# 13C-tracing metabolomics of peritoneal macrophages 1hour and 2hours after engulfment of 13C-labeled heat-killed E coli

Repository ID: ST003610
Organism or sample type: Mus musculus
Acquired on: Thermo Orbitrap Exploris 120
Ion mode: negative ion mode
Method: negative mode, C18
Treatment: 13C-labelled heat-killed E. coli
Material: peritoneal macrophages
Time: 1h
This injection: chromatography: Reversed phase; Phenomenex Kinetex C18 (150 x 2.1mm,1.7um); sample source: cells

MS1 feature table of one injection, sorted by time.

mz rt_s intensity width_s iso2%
160.893 26 1.7e5 1 -
161.894 26 1.0e5 3 -
112.986 26 4.5e5 2 -
78.919 26 3.4e5 2 -
80.917 27 3.6e5 2 -
126.965 27 4.0e5 2 -
162.893 27 2.4e5 1 -
174.970 27 7.3e4 4 -
101.024 28 1.5e5 8 -
102.957 28 9.8e4 9 -
141.017 29 3.0e5 5 -
112.986 29 4.8e5 2 -
80.917 29 3.5e5 2 -
162.893 29 2.7e5 3 -
94.981 30 5.9e4 3 -
143.916 30 5.8e5 2 -
159.894 30 2.0e5 5 -
160.893 30 2.0e5 9 -
366.985 30 1.9e5 2 -
158.893 30 1.2e5 5 -
368.985 30 5.6e5 1 -
693.013 30 3.2e5 2 -
318.512 30 2.3e5 2 -
370.981 30 2.3e5 1 -
699.004 30 2.0e5 1 -
343.008 31 3.3e5 2 -
512.022 31 2.7e5 2 -
86.751 31 8.8e4 2 -
165.013 31 4.5e5 2 -
931.184 31 4.2e5 1 40
145.540 31 3.1e5 2 -
314.057 31 2.3e5 1 -
504.033 31 2.2e5 2 -
71.011 31 2.0e5 1 -
625.114 31 1.8e5 2 -
93.021 31 1.6e5 9 -
115.040 31 1.1e5 15 -
675.040 31 6.2e5 2 -
173.996 31 5.4e5 2 -
605.157 31 4.9e5 2 -
69.014 31 3.5e5 2 -
103.040 31 3.3e5 4 -
165.010 31 3.2e5 2 -
338.989 31 2.7e5 4 -
264.952 31 2.7e5 5 -
305.069 31 2.6e5 2 -
187.072 31 2.0e5 2 -
157.098 31 1.9e5 2 -
72.770 31 1.9e5 2 -
969.131 31 1.7e5 2 -
418.963 31 1.6e5 2 -
353.995 31 1.6e5 3 -
416.962 31 1.6e5 1 -
135.042 31 1.3e5 6 -
82.258 31 1.3e5 2 -
681.033 31 1.3e5 1 -
88.040 31 1.2e5 2 -
158.939 31 1.2e5 2 -
73.022 31 1.1e5 2 -
311.982 31 7.6e4 2 -
284.033 31 5.4e5 2 -
330.028 31 5.4e5 2 -
643.105 31 4.5e5 2 -
201.088 31 2.9e5 2 -
164.510 31 2.6e5 2 -
459.066 31 1.6e5 3 -
645.088 31 1.6e5 2 -
161.022 31 1.6e5 6 -
203.104 31 1.4e5 1 -
228.990 31 1.3e5 2 -
663.059 31 1.2e5 2 -
340.000 31 1.2e5 2 -
340.021 31 1.1e5 2 -
319.013 31 7.7e4 2 -
85.029 31 7.0e4 4 -
494.049 32 6.3e5 2 -
405.028 32 5.8e5 2 -
174.041 32 5.8e5 2 -
352.996 32 5.5e5 3 -
503.036 32 4.9e5 2 -
135.030 32 4.4e5 2 -
261.073 32 3.5e5 2 -
354.994 32 3.2e5 2 -
721.069 32 3.0e5 2 -
111.009 32 2.5e5 2 -
173.009 32 2.5e5 5 -
112.937 32 2.3e5 2 -
674.032 32 2.2e5 2 -
66.010 32 1.9e5 4 -
159.114 32 1.8e5 2 -
233.078 32 1.4e5 3 -
201.071 32 1.1e5 3 -
337.021 32 1.1e5 3 -
269.009 32 8.8e4 2 -
699.023 32 8.7e4 2 -
215.067 32 3.5e5 2 -
402.995 32 3.2e5 4 -
606.074 32 2.6e5 2 -
442.017 32 2.0e5 3 -
98.025 32 1.8e5 2 -
115.004 32 1.6e5 1 -
356.992 32 1.5e5 2 -
161.894 32 1.2e5 5 -
412.965 32 6.5e4 2 -
605.143 32 4.0e5 2 -
643.088 32 3.7e5 2 -
83.025 32 3.0e5 6 -
75.009 32 2.6e5 1 -
78.959 32 2.6e5 2 -
68.014 32 1.6e5 5 -
117.929 32 6.7e4 1 -
156.023 33 4.4e5 2 -
551.113 33 2.1e5 1 -
132.030 33 4.6e5 1 -
719.098 33 4.6e5 1 -
196.895 33 4.5e5 1 -
411.042 33 3.1e5 1 -
757.045 33 2.8e5 1 -
448.989 33 2.4e5 1 -
546.966 33 1.6e5 1 -
509.019 33 1.4e5 2 -
644.943 33 1.1e5 2 -
431.000 33 1.1e5 1 -
855.021 33 9.2e4 1 -
720.938 33 4.1e5 1 -
157.863 33 3.7e5 1 -
154.869 33 3.1e5 1 -
356.999 33 2.8e5 2 -
509.007 33 2.8e5 2 -
156.866 33 2.7e5 1 -
178.939 33 2.0e5 2 -
818.915 33 1.6e5 1 -
487.037 33 1.1e5 1 -
446.975 34 6.3e5 2 14
640.934 34 5.1e5 2 -
426.022 34 4.5e5 3 -
88.988 34 3.1e5 1 -
166.975 34 2.4e5 2 -
642.929 34 2.3e5 2 -
606.984 34 2.0e5 2 -
638.933 34 1.7e5 2 -
488.986 34 1.6e5 1 -
510.847 34 1.2e5 2 -
244.023 34 1.0e5 2 -
161.046 34 8.1e4 3 -
624.801 34 6.3e5 2 -
526.824 34 5.7e5 1 -
174.041 34 5.3e5 2 -
266.968 34 4.6e5 2 -
120.032 34 3.9e5 28 -
428.847 34 3.6e5 2 -
558.064 34 3.3e5 3 -
510.859 34 2.7e5 2 -
289.068 34 2.4e5 2 -
441.972 34 2.3e5 2 -
488.877 34 2.3e5 2 -
294.928 34 2.0e5 2 -
412.870 34 1.8e5 2 -
267.072 34 1.5e5 2 -
204.051 34 1.3e5 2 -
586.854 34 1.2e5 1 -
147.019 34 8.8e4 4 -
186.965 34 8.3e4 1 -
168.991 34 5.0e5 2 -
442.980 34 4.1e5 2 -
268.870 34 3.0e5 2 -
330.871 34 2.9e5 2 -
282.963 34 2.4e5 2 -
445.977 34 2.1e5 2 -
722.778 34 1.5e5 1 -
88.040 34 1.0e5 2 -
245.043 34 9.3e4 1 -
237.989 34 4.5e5 2 -
206.870 34 2.5e5 2 -
229.012 34 2.0e5 2 -
280.036 34 1.7e5 2 -
208.867 34 1.7e5 2 -
190.036 34 1.6e5 2 -
115.004 34 1.4e5 2 -
475.989 34 7.7e4 1 -
98.956 34 7.6e4 2 -
178.940 35 4.2e5 2 -
165.040 35 2.1e5 2 -
236.903 35 1.4e5 1 -
114.020 35 1.2e5 2 -
230.007 35 9.4e4 2 -
134.035 35 7.1e4 3 -
254.913 35 4.6e5 1 -
80.975 35 4.0e5 2 -
324.094 35 3.3e5 2 -
477.949 35 3.1e5 2 -
168.043 35 2.9e5 1 -
179.892 35 2.7e5 2 -
178.884 35 2.2e5 2 -
164.836 35 2.2e5 1 -
142.974 35 2.2e5 1 -
218.035 35 2.1e5 1 -
82.972 35 1.9e5 1 -
137.892 35 1.6e5 1 -
308.099 35 1.5e5 1 -
172.832 35 1.5e5 2 -
80.002 35 1.2e5 31 -
368.985 35 5.0e5 1 -
347.040 35 4.6e5 1 -
336.888 35 3.9e5 2 -
323.029 35 2.0e5 1 -
252.905 35 1.8e5 2 -
68.996 35 1.7e5 5 -
466.962 35 1.6e5 2 -
189.040 35 9.0e4 1 -
351.012 35 4.4e5 1 -
366.985 35 2.8e5 1 -
313.065 35 2.7e5 1 -
286.862 36 5.1e5 1 -
302.856 36 4.5e5 1 -
87.009 36 2.2e5 3 -
74.025 36 1.2e5 2 -
260.976 36 6.5e5 4 -
420.940 36 6.5e5 2 -
408.922 36 6.3e5 1 -
302.874 36 6.2e5 1 -
312.903 36 6.2e5 1 -
256.934 36 6.0e5 2 -
340.934 36 6.0e5 1 -
238.932 36 5.8e5 2 -
171.028 36 5.4e5 1 -
246.960 36 5.3e5 3 -
244.916 36 5.2e5 1 -
181.966 36 5.1e5 1 -
258.913 36 4.6e5 1 -
316.890 36 4.4e5 1 -
422.937 36 4.3e5 1 -
228.903 36 4.0e5 1 -
394.906 36 4.0e5 1 -
312.885 36 3.6e5 1 -
340.916 36 3.6e5 1 -
246.895 36 3.5e5 1 -
460.897 36 3.5e5 2 -
157.012 36 3.5e5 1 -
558.912 36 3.4e5 2 -
296.890 36 3.4e5 1 -
258.931 36 3.3e5 2 -
232.944 36 3.3e5 2 -
476.892 36 2.9e5 1 -
422.920 36 2.8e5 1 -
548.884 36 2.7e5 2 -
230.900 36 2.7e5 1 -
394.888 36 2.6e5 1 -
546.886 36 2.5e5 1 -
186.957 36 2.3e5 3 -
462.893 36 2.1e5 2 -
532.871 36 2.0e5 1 -
380.890 36 2.0e5 1 -
534.868 36 1.9e5 2 -
186.939 36 1.8e5 3 -
328.898 36 1.7e5 2 -
183.963 36 1.5e5 1 -
328.916 36 1.4e5 2 -
610.887 36 1.3e5 2 -
462.876 36 1.1e5 1 -
474.912 36 6.4e5 1 -
364.961 36 6.1e5 3 -
206.010 36 6.1e5 1 -
198.976 36 5.8e5 3 -
556.915 36 5.6e5 2 -
184.960 36 5.4e5 3 -
524.005 36 5.2e5 3 -
191.995 36 5.1e5 1 -
336.930 36 5.1e5 4 -
490.925 36 4.7e5 2 -
500.953 36 4.7e5 3 -
502.944 36 4.7e5 2 -
476.909 36 4.5e5 1 -
408.904 36 4.5e5 2 -
638.919 36 4.4e5 2 -
652.934 36 3.8e5 2 -
734.937 36 3.7e5 1 -
572.928 36 3.3e5 2 -
542.900 36 3.3e5 2 -
322.932 36 3.0e5 3 -
490.907 36 3.0e5 2 -
504.940 36 2.9e5 2 -
572.911 36 2.8e5 2 -
584.947 36 2.8e5 2 -
170.944 36 2.7e5 3 -
640.915 36 2.6e5 2 -
322.914 36 2.5e5 4 -
388.922 36 2.5e5 2 -
624.902 36 2.5e5 2 -
666.949 36 2.3e5 2 -
504.923 36 2.1e5 1 -
594.892 36 1.9e5 2 -
778.880 36 1.9e5 2 -
610.988 36 1.9e5 2 -
404.917 36 1.8e5 3 -
378.893 36 1.8e5 2 -
630.886 36 1.7e5 2 -
185.043 36 1.6e5 2 -
319.095 37 4.8e5 1 -
254.944 37 4.4e5 3 -
582.956 37 4.0e5 2 -
690.994 37 3.6e5 2 -
654.931 37 3.0e5 2 -
568.941 37 2.8e5 2 -
101.024 37 2.5e5 9 -
200.973 37 2.4e5 2 -
720.922 37 2.2e5 2 -
306.919 37 1.9e5 5 -
71.014 37 1.9e5 2 -
676.895 37 1.6e5 3 -
610.970 37 1.6e5 3 -
528.884 37 1.5e5 2 -
114.990 37 1.5e5 8 -
161.046 37 1.4e5 2 -
225.062 37 1.4e5 1 -
202.076 37 8.0e4 1 -
432.948 37 6.1e5 3 -
418.933 37 4.9e5 3 -
514.951 37 4.3e5 3 -
217.030 37 3.9e5 2 -
528.946 37 3.2e5 2 -
500.936 37 3.1e5 3 -
446.943 37 2.8e5 3 -
596.955 37 2.8e5 2 -
470.925 37 2.6e5 5 -
686.924 37 2.6e5 4 -
634.932 37 2.5e5 4 -
812.953 37 2.2e5 2 -
650.944 37 2.0e5 3 -
514.931 37 2.0e5 3 -
722.918 37 1.7e5 2 -
768.927 37 1.7e5 3 -
460.959 37 1.6e5 3 -
865.028 37 1.6e5 2 -
706.906 37 1.6e5 2 -
804.922 37 1.3e5 2 -
67.223 37 9.7e4 3 -
806.988 37 9.1e4 2 -
908.972 37 9.0e4 2 -
932.933 37 8.3e4 2 -
715.039 37 6.2e5 2 -
346.056 37 5.9e5 1 -
648.947 37 5.3e5 3 -
456.972 37 4.7e5 2 -
744.966 37 3.7e5 3 -
758.981 37 3.6e5 2 -
528.967 37 3.6e5 2 -
649.010 37 3.2e5 2 -
606.963 37 2.9e5 2 -
404.935 37 2.8e5 2 -
716.997 37 2.7e5 1 -
610.949 37 2.6e5 2 -
700.939 37 2.5e5 3 -
582.939 37 2.3e5 4 -
200.955 37 2.1e5 3 -
360.953 37 2.1e5 6 -
678.974 37 1.9e5 2 -
624.965 37 1.9e5 2 -
840.985 37 1.9e5 2 -
486.920 37 1.8e5 2 -
350.924 37 1.7e5 2 -
836.998 37 1.7e5 2 -
782.942 37 1.6e5 3 -
816.940 37 1.5e5 1 -
448.940 37 1.4e5 2 -
678.957 37 1.4e5 2 -
582.918 37 1.4e5 3 -
788.908 37 1.3e5 3 -
746.963 37 1.3e5 3 -
472.922 37 1.2e5 2 -
731.013 37 1.2e5 1 -
770.013 37 1.2e5 1 -
664.941 37 1.2e5 2 -
760.979 37 1.2e5 2 -
692.992 37 1.2e5 2 -
68.780 37 1.1e5 1 -
121.016 37 1.1e5 8 -
495.973 37 1.1e5 5 -
634.994 37 5.1e5 2 -
538.975 37 4.9e5 3 -
403.000 37 4.5e5 3 -
485.003 37 4.4e5 2 -
446.964 37 4.4e5 3 -
320.997 37 4.3e5 3 -
306.981 37 3.8e5 2 -
620.978 37 3.7e5 2 -
524.959 37 3.7e5 3 -
783.026 37 3.5e5 3 -
754.994 37 3.5e5 3 -
567.007 37 2.9e5 2 -
702.981 37 2.9e5 2 -
596.934 37 2.3e5 2 -
378.956 37 2.2e5 3 -
432.928 37 2.1e5 3 -
692.953 37 1.8e5 2 -
702.898 37 1.6e5 1 -
772.996 37 1.6e5 2 -
797.041 37 1.5e5 2 -
770.967 37 1.4e5 2 -
530.944 37 1.3e5 2 -
